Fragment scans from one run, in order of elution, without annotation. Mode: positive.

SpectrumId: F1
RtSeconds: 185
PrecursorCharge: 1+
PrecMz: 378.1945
| mz | abundance % |
| ----- | ----- |
| 133.101 | 8.3 |
| 145.101 | 3.8 |
| 156.077 | 2.4 |
| 159.117 | 3.4 |
| 215.180 | 100.0 |
| 216.183 | 18.5 |
| 261.185 | 4.3 |
| 297.151 | 16.8 |
| 298.154 | 3.5 |
| 343.158 | 5.1 |

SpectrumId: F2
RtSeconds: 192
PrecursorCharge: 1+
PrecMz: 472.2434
| mz | abundance % |
| ----- | ----- |
| 86.097 | 2.7 |
| 124.076 | 5.2 |
| 168.066 | 5.6 |
| 180.102 | 100.0 |
| 181.105 | 10.0 |
| 303.170 | 30.5 |
| 304.173 | 5.9 |
| 347.161 | 27.5 |
| 348.164 | 5.3 |
| 472.244 | 3.8 |

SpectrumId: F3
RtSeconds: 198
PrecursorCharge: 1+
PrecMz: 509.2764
| mz | abundance % |
| ----- | ----- |
| 126.091 | 2.3 |
| 144.081 | 28.7 |
| 145.084 | 2.7 |
| 168.102 | 13.5 |
| 180.102 | 100.0 |
| 181.105 | 9.3 |
| 217.098 | 10.4 |
| 293.186 | 7.2 |
| 305.186 | 5.9 |

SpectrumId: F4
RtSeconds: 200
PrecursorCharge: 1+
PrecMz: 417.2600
| mz | abundance % |
| ----- | ----- |
| 81.070 | 81.3 |
| 95.086 | 79.2 |
| 105.070 | 47.6 |
| 107.049 | 46.9 |
| 107.086 | 95.5 |
| 109.101 | 68.2 |
| 119.086 | 64.4 |
| 121.101 | 48.8 |
| 133.101 | 63.3 |
| 145.101 | 46.1 |
| 157.102 | 55.4 |
| 159.117 | 60.1 |
| 271.205 | 47.4 |
| 294.136 | 94.0 |
| 363.231 | 41.8 |
| 380.306 | 54.1 |
| 381.243 | 80.9 |
| 399.254 | 100.0 |

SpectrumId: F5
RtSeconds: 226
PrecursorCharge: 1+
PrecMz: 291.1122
| mz | abundance % |
| ----- | ----- |
| 161.060 | 3.0 |
| 162.063 | 4.2 |
| 289.097 | 100.0 |
| 291.112 | 97.8 |

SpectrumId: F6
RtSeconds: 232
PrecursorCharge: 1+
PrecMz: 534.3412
| mz | abundance % |
| ----- | ----- |
| 95.085 | 2.0 |
| 326.212 | 4.1 |
| 344.223 | 22.0 |
| 345.227 | 4.2 |
| 362.233 | 100.0 |
| 363.236 | 21.0 |
| 411.220 | 3.1 |
| 429.231 | 6.0 |
| 447.242 | 19.6 |
| 448.245 | 5.0 |
| 465.252 | 25.6 |
| 466.256 | 6.7 |
| 511.259 | 4.6 |
| 534.345 | 8.6 |

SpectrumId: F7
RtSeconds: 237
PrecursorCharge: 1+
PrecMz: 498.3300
| mz | abundance % |
| ----- | ----- |
| 75.027 | 100.0 |
| 81.070 | 3.8 |
| 92.053 | 26.3 |
| 95.086 | 3.8 |
| 107.086 | 3.2 |
| 109.101 | 4.0 |
| 124.043 | 19.9 |
| 147.117 | 3.9 |
| 159.117 | 4.6 |
| 174.095 | 4.7 |
| 317.225 | 4.3 |
| 335.237 | 8.5 |
| 353.248 | 5.0 |
| 426.282 | 6.3 |
| 444.293 | 12.3 |
| 445.294 | 5.2 |
| 462.304 | 7.6 |
| 480.315 | 4.6 |

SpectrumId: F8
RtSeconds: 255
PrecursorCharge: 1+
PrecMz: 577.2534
| mz | abundance % |
| ----- | ----- |
| 108.081 | 2.3 |
| 165.018 | 52.5 |
| 166.022 | 3.7 |
| 168.102 | 23.6 |
| 169.105 | 2.4 |
| 180.102 | 13.4 |
| 183.029 | 42.1 |
| 184.032 | 2.9 |
| 191.034 | 4.7 |
| 285.075 | 100.0 |
| 286.079 | 15.8 |
| 293.186 | 13.9 |
| 294.189 | 2.3 |

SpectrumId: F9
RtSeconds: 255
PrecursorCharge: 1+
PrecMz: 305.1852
| mz | abundance % |
| ----- | ----- |
| 55.055 | 2.6 |
| 56.965 | 2.5 |
| 83.086 | 4.9 |
| 95.086 | 3.5 |
| 113.060 | 4.2 |
| 126.091 | 7.0 |
| 138.091 | 2.9 |
| 180.102 | 100.0 |
| 181.106 | 12.8 |
| 205.106 | 3.7 |
| 214.111 | 12.4 |
| 223.117 | 37.8 |
| 224.121 | 2.8 |
| 232.122 | 23.8 |
| 241.128 | 10.3 |
| 242.135 | 2.8 |
| 253.137 | 4.9 |
| 259.206 | 2.5 |

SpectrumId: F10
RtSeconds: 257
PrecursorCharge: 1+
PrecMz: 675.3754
| mz | abundance % |
| ----- | ----- |
| 70.065 | 5.4 |
| 95.086 | 4.4 |
| 101.060 | 6.5 |
| 121.102 | 4.6 |
| 148.074 | 17.1 |
| 190.084 | 16.7 |
| 202.083 | 28.2 |
| 258.110 | 55.0 |
| 259.113 | 5.6 |
| 273.221 | 6.6 |
| 274.224 | 5.4 |
| 315.167 | 30.6 |
| 320.231 | 3.8 |
| 383.194 | 100.0 |
| 384.197 | 18.0 |
| 492.244 | 4.6 |
| 560.972 | 3.7 |
| 617.331 | 5.3 |

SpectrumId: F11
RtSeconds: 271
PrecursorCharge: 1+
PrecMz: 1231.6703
| mz | abundance % |
| ----- | ----- |
| 180.102 | 2.4 |
| 224.060 | 9.4 |
| 242.070 | 3.3 |
| 331.132 | 13.2 |
| 343.135 | 2.3 |
| 349.144 | 100.0 |
| 350.147 | 11.8 |
| 361.144 | 3.2 |
| 367.154 | 30.0 |
| 368.157 | 4.0 |
| 372.160 | 2.6 |
| 385.144 | 9.4 |
| 456.217 | 7.7 |
| 510.228 | 11.7 |
| 511.229 | 2.7 |
| 635.313 | 6.3 |

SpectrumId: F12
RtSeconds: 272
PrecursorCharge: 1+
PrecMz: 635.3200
| mz | abundance % |
| ----- | ----- |
| 164.048 | 5.4 |
| 180.102 | 13.9 |
| 224.060 | 21.0 |
| 242.070 | 5.0 |
| 254.071 | 4.5 |
| 331.137 | 24.8 |
| 332.140 | 4.9 |
| 343.141 | 12.2 |
| 349.144 | 100.0 |
| 350.147 | 15.6 |
| 361.144 | 3.8 |
| 367.155 | 26.9 |
| 368.159 | 3.9 |
| 385.143 | 9.2 |
| 456.217 | 12.0 |
| 462.323 | 5.8 |
| 510.228 | 18.7 |
| 635.317 | 10.0 |

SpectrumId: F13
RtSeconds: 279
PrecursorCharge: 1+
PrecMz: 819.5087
| mz | abundance % |
| ----- | ----- |
| 180.102 | 3.0 |
| 429.229 | 28.5 |
| 430.233 | 2.8 |
| 447.242 | 100.0 |
| 448.244 | 24.4 |
| 470.256 | 3.2 |

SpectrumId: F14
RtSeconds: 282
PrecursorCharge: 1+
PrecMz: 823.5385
| mz | abundance % |
| ----- | ----- |
| 86.097 | 4.5 |
| 95.085 | 4.4 |
| 171.138 | 15.1 |
| 178.904 | 4.8 |
| 357.280 | 8.6 |
| 395.228 | 21.3 |
| 413.236 | 100.0 |
| 414.242 | 21.1 |
| 427.351 | 4.6 |
| 431.247 | 73.3 |
| 432.247 | 7.5 |
| 432.284 | 5.6 |
| 449.257 | 48.4 |
| 450.260 | 9.4 |
| 456.224 | 4.3 |
| 467.271 | 7.2 |
| 498.196 | 4.6 |
| 621.821 | 4.3 |

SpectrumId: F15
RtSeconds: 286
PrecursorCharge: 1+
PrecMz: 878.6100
| mz | abundance % |
| ----- | ----- |
| 373.273 | 3.0 |
| 391.285 | 2.8 |
| 413.267 | 30.7 |
| 414.270 | 11.5 |
| 486.305 | 2.2 |
| 487.294 | 5.0 |
| 488.317 | 100.0 |
| 489.319 | 27.3 |

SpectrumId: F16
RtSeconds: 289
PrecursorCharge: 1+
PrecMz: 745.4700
| mz | abundance % |
| ----- | ----- |
| 119.086 | 20.3 |
| 135.080 | 9.4 |
| 136.112 | 3.7 |
| 177.054 | 8.8 |
| 180.102 | 15.0 |
| 303.234 | 3.3 |
| 327.169 | 16.6 |
| 330.207 | 13.1 |
| 339.199 | 3.1 |
| 355.190 | 10.5 |
| 357.167 | 13.6 |
| 357.205 | 100.0 |
| 358.207 | 17.4 |
| 371.259 | 3.2 |
| 411.251 | 74.1 |
| 412.254 | 19.6 |
| 437.194 | 5.0 |
| 550.214 | 2.7 |

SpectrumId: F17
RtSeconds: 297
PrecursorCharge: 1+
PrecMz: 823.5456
| mz | abundance % |
| ----- | ----- |
| 69.034 | 2.5 |
| 119.086 | 2.5 |
| 357.279 | 4.7 |
| 395.291 | 2.3 |
| 413.236 | 8.4 |
| 413.304 | 2.8 |
| 431.255 | 100.0 |
| 432.259 | 24.1 |
| 449.258 | 19.1 |
| 450.261 | 3.6 |
| 467.267 | 3.2 |
| 485.304 | 2.6 |

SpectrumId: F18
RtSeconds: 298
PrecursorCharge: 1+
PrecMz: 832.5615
| mz | abundance % |
| ----- | ----- |
| 57.070 | 2.5 |
| 62.061 | 24.5 |
| 95.086 | 2.6 |
| 155.010 | 4.8 |
| 216.064 | 2.3 |
| 268.263 | 5.5 |
| 299.258 | 100.0 |
| 300.261 | 17.5 |
| 379.224 | 5.4 |
| 422.267 | 20.1 |
| 423.270 | 4.1 |
| 440.277 | 28.6 |
| 441.281 | 5.5 |

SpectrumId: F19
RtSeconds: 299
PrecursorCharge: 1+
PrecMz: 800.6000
| mz | abundance % |
| ----- | ----- |
| 135.117 | 2.8 |
| 147.117 | 2.2 |
| 159.117 | 2.5 |
| 161.132 | 2.2 |
| 213.164 | 5.0 |
| 227.179 | 2.3 |
| 285.220 | 2.6 |
| 319.242 | 6.5 |
| 337.252 | 36.1 |
| 338.256 | 10.4 |
| 355.263 | 100.0 |
| 356.267 | 30.5 |
| 357.278 | 17.5 |
| 358.282 | 4.2 |
| 373.274 | 54.8 |
| 374.277 | 14.9 |
| 408.311 | 56.0 |
| 409.314 | 16.1 |

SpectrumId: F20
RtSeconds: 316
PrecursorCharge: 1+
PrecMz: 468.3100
| mz | abundance % |
| ----- | ----- |
| 81.068 | 5.3 |
| 93.068 | 4.1 |
| 95.084 | 6.9 |
| 107.083 | 7.0 |
| 109.099 | 7.8 |
| 119.083 | 4.5 |
| 121.099 | 6.1 |
| 123.115 | 3.5 |
| 133.099 | 4.0 |
| 135.114 | 5.4 |
| 145.101 | 3.6 |
| 147.114 | 3.4 |
| 149.130 | 3.7 |
| 159.115 | 3.4 |
| 327.289 | 3.6 |
| 427.282 | 100.0 |
| 428.285 | 31.6 |
| 468.317 | 44.2 |

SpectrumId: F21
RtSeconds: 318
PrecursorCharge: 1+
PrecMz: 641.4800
| mz | abundance % |
| ----- | ----- |
| 81.070 | 2.0 |
| 138.055 | 11.1 |
| 144.066 | 2.5 |
| 168.066 | 4.1 |
| 186.076 | 3.5 |
| 204.087 | 6.7 |
| 343.222 | 100.0 |
| 344.226 | 16.7 |

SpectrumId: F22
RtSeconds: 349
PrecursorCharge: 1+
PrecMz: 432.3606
| mz | abundance % |
| ----- | ----- |
| 69.070 | 3.9 |
| 81.070 | 3.2 |
| 83.086 | 2.8 |
| 95.086 | 3.6 |
| 109.101 | 3.0 |
| 119.086 | 2.8 |
| 150.068 | 15.1 |
| 151.076 | 73.2 |
| 152.081 | 9.2 |
| 164.084 | 4.8 |
| 165.091 | 11.7 |
| 177.091 | 4.8 |
| 189.091 | 3.7 |
| 191.107 | 24.6 |
| 192.110 | 3.5 |
| 205.122 | 5.4 |
| 414.350 | 100.0 |
| 415.353 | 32.4 |

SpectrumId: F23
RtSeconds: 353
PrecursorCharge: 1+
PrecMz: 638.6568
| mz | abundance % |
| ----- | ----- |
| 282.277 | 2.1 |
| 309.326 | 32.1 |
| 310.309 | 100.0 |
| 311.313 | 19.8 |
| 327.337 | 27.1 |
| 328.340 | 6.3 |
| 593.599 | 16.5 |
| 594.604 | 7.3 |

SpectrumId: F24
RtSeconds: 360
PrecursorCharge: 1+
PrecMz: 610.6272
| mz | abundance % |
| ----- | ----- |
| 91.058 | 11.6 |
| 193.888 | 3.4 |
| 195.011 | 3.6 |
| 199.820 | 2.9 |
| 281.295 | 28.0 |
| 282.278 | 100.0 |
| 282.305 | 4.2 |
| 283.282 | 16.1 |
| 285.010 | 3.8 |
| 299.305 | 28.2 |
| 309.327 | 31.9 |
| 310.309 | 76.1 |
| 311.314 | 16.7 |
| 327.336 | 26.0 |
| 355.070 | 6.1 |
| 428.757 | 3.3 |
| 565.568 | 29.3 |
| 566.568 | 14.3 |

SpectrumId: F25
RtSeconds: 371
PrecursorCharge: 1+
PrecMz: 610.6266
| mz | abundance % |
| ----- | ----- |
| 74.097 | 7.8 |
| 91.057 | 19.8 |
| 167.056 | 5.3 |
| 203.987 | 5.1 |
| 239.097 | 5.1 |
| 281.295 | 34.0 |
| 282.278 | 100.0 |
| 283.283 | 20.4 |
| 285.009 | 8.0 |
| 299.306 | 31.5 |
| 309.326 | 38.0 |
| 310.309 | 85.8 |
| 311.313 | 9.5 |
| 327.337 | 20.2 |
| 355.070 | 20.0 |
| 374.090 | 4.8 |
| 565.566 | 39.0 |
| 566.567 | 9.5 |

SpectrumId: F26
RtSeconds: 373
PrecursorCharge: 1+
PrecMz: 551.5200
| mz | abundance % |
| ----- | ----- |
| 56.978 | 4.6 |
| 57.071 | 4.5 |
| 65.914 | 4.1 |
| 154.058 | 6.0 |
| 281.294 | 24.0 |
| 282.279 | 100.0 |
| 283.283 | 12.7 |
| 295.274 | 46.5 |
| 296.257 | 70.5 |
| 297.262 | 12.6 |
| 299.305 | 20.2 |
| 304.099 | 6.2 |
| 313.284 | 8.6 |

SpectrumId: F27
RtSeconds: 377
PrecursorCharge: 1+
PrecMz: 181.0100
| mz | abundance % |
| ----- | ----- |
| 57.935 | 3.8 |
| 82.029 | 3.5 |
| 98.961 | 9.1 |
| 116.972 | 100.0 |
| 117.981 | 4.0 |
| 122.072 | 2.5 |
| 125.972 | 4.5 |
| 126.066 | 3.6 |
| 136.087 | 3.1 |
| 138.103 | 2.7 |
| 139.087 | 3.3 |
| 139.098 | 5.9 |
| 139.988 | 89.9 |
| 140.082 | 9.3 |
| 140.996 | 16.7 |
| 141.066 | 4.8 |
| 148.962 | 4.2 |
| 164.082 | 19.9 |

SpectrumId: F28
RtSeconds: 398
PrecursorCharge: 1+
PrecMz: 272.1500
| mz | abundance % |
| ----- | ----- |
| 56.977 | 3.6 |
| 58.010 | 4.5 |
| 124.087 | 5.7 |
| 148.087 | 20.9 |
| 149.071 | 8.1 |
| 162.997 | 5.0 |
| 215.216 | 6.3 |
| 229.118 | 5.7 |
| 229.900 | 5.2 |
| 230.141 | 43.7 |
| 231.124 | 34.2 |
| 232.069 | 100.0 |
| 272.150 | 69.7 |

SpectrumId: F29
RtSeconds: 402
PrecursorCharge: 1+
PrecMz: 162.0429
| mz | abundance % |
| ----- | ----- |
| 59.061 | 2.0 |
| 73.029 | 3.8 |
| 90.977 | 10.1 |
| 98.000 | 2.4 |
| 116.071 | 2.3 |
| 121.016 | 65.5 |
| 122.000 | 3.3 |
| 122.071 | 8.4 |
| 135.092 | 2.4 |
| 139.027 | 74.0 |
| 140.082 | 3.3 |
| 162.043 | 100.0 |

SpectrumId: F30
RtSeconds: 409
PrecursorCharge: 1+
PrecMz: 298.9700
| mz | abundance % |
| ----- | ----- |
| 64.978 | 3.3 |
| 87.044 | 2.8 |
| 87.977 | 13.3 |
| 89.060 | 9.5 |
| 90.977 | 40.4 |
| 104.008 | 11.6 |
| 133.086 | 3.9 |
| 162.998 | 100.0 |
| 177.113 | 2.3 |
| 184.889 | 11.5 |
| 190.020 | 8.9 |
| 230.986 | 8.1 |
| 283.175 | 3.1 |

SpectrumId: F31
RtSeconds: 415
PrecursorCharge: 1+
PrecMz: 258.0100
| mz | abundance % |
| ----- | ----- |
| 80.948 | 3.3 |
| 87.977 | 100.0 |
| 90.977 | 19.4 |
| 104.008 | 86.0 |
| 105.004 | 9.3 |
| 147.014 | 18.5 |
| 148.009 | 3.7 |
| 155.964 | 3.7 |
| 189.013 | 3.5 |
| 190.020 | 26.6 |

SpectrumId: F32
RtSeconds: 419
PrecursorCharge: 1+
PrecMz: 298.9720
| mz | abundance % |
| ----- | ----- |
| 87.977 | 12.1 |
| 89.060 | 4.8 |
| 90.977 | 47.7 |
| 104.008 | 7.3 |
| 135.003 | 4.8 |
| 162.998 | 100.0 |
| 164.001 | 6.3 |
| 184.889 | 12.7 |
| 190.020 | 6.1 |
| 230.986 | 8.0 |

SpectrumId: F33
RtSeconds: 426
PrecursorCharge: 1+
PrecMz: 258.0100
| mz | abundance % |
| ----- | ----- |
| 80.948 | 6.6 |
| 87.977 | 100.0 |
| 90.977 | 18.8 |
| 104.008 | 69.1 |
| 105.004 | 8.0 |
| 120.987 | 4.1 |
| 122.983 | 4.0 |
| 147.014 | 18.9 |
| 148.009 | 2.4 |
| 155.964 | 5.2 |
| 190.020 | 27.1 |

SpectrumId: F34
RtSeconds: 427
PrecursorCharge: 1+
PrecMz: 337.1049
| mz | abundance % |
| ----- | ----- |
| 64.978 | 24.9 |
| 65.889 | 5.3 |
| 68.055 | 4.7 |
| 71.943 | 4.8 |
| 87.917 | 5.3 |
| 90.977 | 100.0 |
| 158.964 | 57.9 |
| 184.890 | 7.9 |
| 226.952 | 27.3 |
| 268.998 | 6.0 |
| 337.104 | 47.5 |

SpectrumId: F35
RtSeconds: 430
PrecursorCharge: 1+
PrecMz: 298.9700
| mz | abundance % |
| ----- | ----- |
| 87.977 | 11.3 |
| 89.060 | 3.9 |
| 90.977 | 39.9 |
| 104.008 | 3.9 |
| 135.003 | 3.0 |
| 162.998 | 100.0 |
| 164.001 | 5.5 |
| 184.889 | 11.6 |
| 190.020 | 5.6 |
| 230.985 | 6.5 |

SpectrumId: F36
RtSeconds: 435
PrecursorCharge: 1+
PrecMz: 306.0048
| mz | abundance % |
| ----- | ----- |
| 62.982 | 3.4 |
| 64.978 | 11.2 |
| 90.977 | 23.5 |
| 101.071 | 3.9 |
| 102.074 | 3.8 |
| 170.030 | 100.0 |
| 170.964 | 4.6 |
| 171.035 | 2.7 |
| 180.102 | 2.4 |
| 291.322 | 2.2 |

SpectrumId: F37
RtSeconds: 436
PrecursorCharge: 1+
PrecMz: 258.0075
| mz | abundance % |
| ----- | ----- |
| 80.948 | 10.5 |
| 87.977 | 100.0 |
| 90.977 | 18.5 |
| 104.008 | 87.1 |
| 105.004 | 10.3 |
| 120.987 | 5.3 |
| 147.014 | 16.1 |
| 148.010 | 5.0 |
| 155.965 | 4.8 |
| 190.020 | 26.4 |

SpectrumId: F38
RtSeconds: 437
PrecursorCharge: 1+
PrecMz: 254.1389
| mz | abundance % |
| ----- | ----- |
| 64.978 | 3.6 |
| 82.065 | 2.5 |
| 117.987 | 1.6 |
| 118.972 | 10.2 |
| 172.087 | 3.9 |
| 184.889 | 25.5 |
| 184.979 | 1.7 |
| 186.995 | 2.7 |
| 194.054 | 2.9 |
| 195.013 | 3.4 |
| 213.113 | 7.1 |
| 214.070 | 1.7 |
| 214.096 | 2.4 |
| 226.823 | 1.6 |
| 248.015 | 2.0 |
| 254.141 | 100.0 |

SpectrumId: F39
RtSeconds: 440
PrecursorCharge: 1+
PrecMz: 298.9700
| mz | abundance % |
| ----- | ----- |
| 87.977 | 8.1 |
| 89.060 | 2.9 |
| 90.977 | 40.4 |
| 104.008 | 6.3 |
| 135.003 | 3.3 |
| 147.014 | 2.9 |
| 162.998 | 100.0 |
| 164.002 | 5.1 |
| 184.889 | 14.5 |
| 190.020 | 5.9 |
| 230.986 | 8.2 |

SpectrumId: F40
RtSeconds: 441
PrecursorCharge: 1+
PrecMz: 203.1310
| mz | abundance % |
| ----- | ----- |
| 90.977 | 66.1 |
| 121.016 | 9.2 |
| 121.076 | 5.2 |
| 122.071 | 5.0 |
| 135.003 | 12.5 |
| 139.027 | 15.1 |
| 146.071 | 4.1 |
| 161.082 | 4.6 |
| 161.107 | 4.9 |
| 162.043 | 100.0 |
| 162.103 | 24.7 |
| 162.907 | 10.3 |
| 162.998 | 44.4 |
| 163.086 | 8.6 |
| 163.099 | 10.9 |
| 186.102 | 16.4 |
| 187.099 | 19.4 |
| 203.129 | 63.8 |

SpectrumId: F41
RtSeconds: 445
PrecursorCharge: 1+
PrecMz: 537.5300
| mz | abundance % |
| ----- | ----- |
| 56.998 | 2.3 |
| 59.950 | 2.8 |
| 64.978 | 6.5 |
| 73.047 | 3.1 |
| 90.977 | 12.4 |
| 91.058 | 4.0 |
| 149.045 | 5.9 |
| 158.964 | 5.3 |
| 167.056 | 14.1 |
| 281.293 | 22.9 |
| 282.279 | 100.0 |
| 283.283 | 15.6 |
| 299.064 | 21.4 |
| 299.305 | 20.4 |
| 300.064 | 12.3 |
| 300.306 | 4.7 |
| 331.889 | 3.6 |

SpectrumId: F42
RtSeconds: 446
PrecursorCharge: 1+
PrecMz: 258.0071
| mz | abundance % |
| ----- | ----- |
| 80.948 | 12.7 |
| 87.977 | 100.0 |
| 90.977 | 13.2 |
| 104.008 | 78.9 |
| 105.004 | 7.0 |
| 120.987 | 6.0 |
| 147.014 | 17.2 |
| 148.010 | 4.2 |
| 190.020 | 23.9 |

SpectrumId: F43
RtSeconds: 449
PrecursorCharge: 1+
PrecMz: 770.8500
| mz | abundance % |
| ----- | ----- |
| 64.978 | 4.7 |
| 90.977 | 40.0 |
| 158.964 | 39.6 |
| 212.189 | 4.6 |
| 226.951 | 100.0 |
| 285.278 | 4.9 |
| 362.925 | 5.1 |

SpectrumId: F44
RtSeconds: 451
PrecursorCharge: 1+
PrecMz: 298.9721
| mz | abundance % |
| ----- | ----- |
| 87.977 | 9.1 |
| 89.060 | 3.0 |
| 90.977 | 39.5 |
| 95.010 | 2.3 |
| 104.008 | 6.6 |
| 135.003 | 2.7 |
| 147.014 | 2.1 |
| 162.998 | 100.0 |
| 164.001 | 5.1 |
| 184.889 | 13.7 |
| 190.020 | 4.9 |
| 230.985 | 6.9 |

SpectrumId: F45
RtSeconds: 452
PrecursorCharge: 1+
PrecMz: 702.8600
| mz | abundance % |
| ----- | ----- |
| 64.978 | 3.2 |
| 65.025 | 2.2 |
| 73.029 | 2.8 |
| 90.977 | 49.7 |
| 133.854 | 2.0 |
| 158.964 | 56.6 |
| 162.998 | 3.9 |
| 181.952 | 2.2 |
| 226.952 | 100.0 |
| 227.955 | 2.4 |
| 278.956 | 2.9 |
| 333.334 | 2.5 |
| 362.927 | 12.7 |
| 401.183 | 2.8 |
| 481.513 | 2.6 |
| 555.482 | 2.8 |
| 644.432 | 2.6 |

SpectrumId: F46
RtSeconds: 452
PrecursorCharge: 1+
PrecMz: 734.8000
| mz | abundance % |
| ----- | ----- |
| 78.039 | 5.3 |
| 90.977 | 69.8 |
| 152.837 | 5.2 |
| 158.964 | 77.0 |
| 185.818 | 5.7 |
| 226.952 | 100.0 |
| 362.925 | 8.1 |
| 725.385 | 7.4 |

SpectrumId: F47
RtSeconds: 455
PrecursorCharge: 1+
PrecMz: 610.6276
| mz | abundance % |
| ----- | ----- |
| 91.057 | 6.6 |
| 135.003 | 5.4 |
| 170.031 | 10.5 |
| 239.096 | 5.8 |
| 270.979 | 4.2 |
| 281.295 | 38.0 |
| 282.278 | 100.0 |
| 283.282 | 18.0 |
| 299.304 | 25.9 |
| 309.327 | 42.7 |
| 310.309 | 95.3 |
| 311.313 | 17.4 |
| 327.338 | 25.1 |
| 328.341 | 4.2 |
| 355.070 | 6.2 |
| 356.069 | 5.0 |
| 565.569 | 34.4 |
| 566.571 | 17.1 |

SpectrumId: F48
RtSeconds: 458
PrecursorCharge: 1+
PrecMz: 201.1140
| mz | abundance % |
| ----- | ----- |
| 59.061 | 2.5 |
| 90.977 | 100.0 |
| 128.143 | 2.9 |
| 161.069 | 2.4 |
| 201.113 | 24.2 |

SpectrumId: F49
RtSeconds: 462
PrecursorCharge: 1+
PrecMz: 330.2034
| mz | abundance % |
| ----- | ----- |
| 83.061 | 8.7 |
| 107.061 | 2.2 |
| 124.087 | 80.6 |
| 125.071 | 4.7 |
| 125.091 | 4.9 |
| 148.087 | 12.4 |
| 165.114 | 72.9 |
| 166.098 | 20.1 |
| 166.117 | 5.7 |
| 207.124 | 100.0 |
| 208.128 | 11.9 |
| 230.141 | 8.3 |
| 231.124 | 2.5 |
| 266.873 | 2.8 |
| 272.150 | 2.2 |

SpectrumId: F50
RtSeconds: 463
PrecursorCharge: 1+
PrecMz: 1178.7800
| mz | abundance % |
| ----- | ----- |
| 90.977 | 41.2 |
| 148.997 | 4.4 |
| 158.964 | 38.6 |
| 226.952 | 100.0 |
| 362.928 | 9.2 |
| 619.336 | 5.3 |
| 646.350 | 4.8 |
| 788.768 | 4.8 |
| 1014.653 | 5.6 |

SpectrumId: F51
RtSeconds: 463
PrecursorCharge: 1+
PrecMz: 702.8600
| mz | abundance % |
| ----- | ----- |
| 64.978 | 2.9 |
| 81.912 | 2.1 |
| 90.977 | 48.0 |
| 104.916 | 2.1 |
| 121.015 | 2.4 |
| 158.964 | 37.3 |
| 226.952 | 100.0 |
| 294.940 | 3.4 |
| 362.927 | 17.3 |
| 395.700 | 2.2 |
| 402.945 | 2.4 |
| 528.065 | 2.7 |

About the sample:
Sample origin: Rattus norvegicus
Mass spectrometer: Q Exactive
Material: feces
Dataset: ONR RatStudy
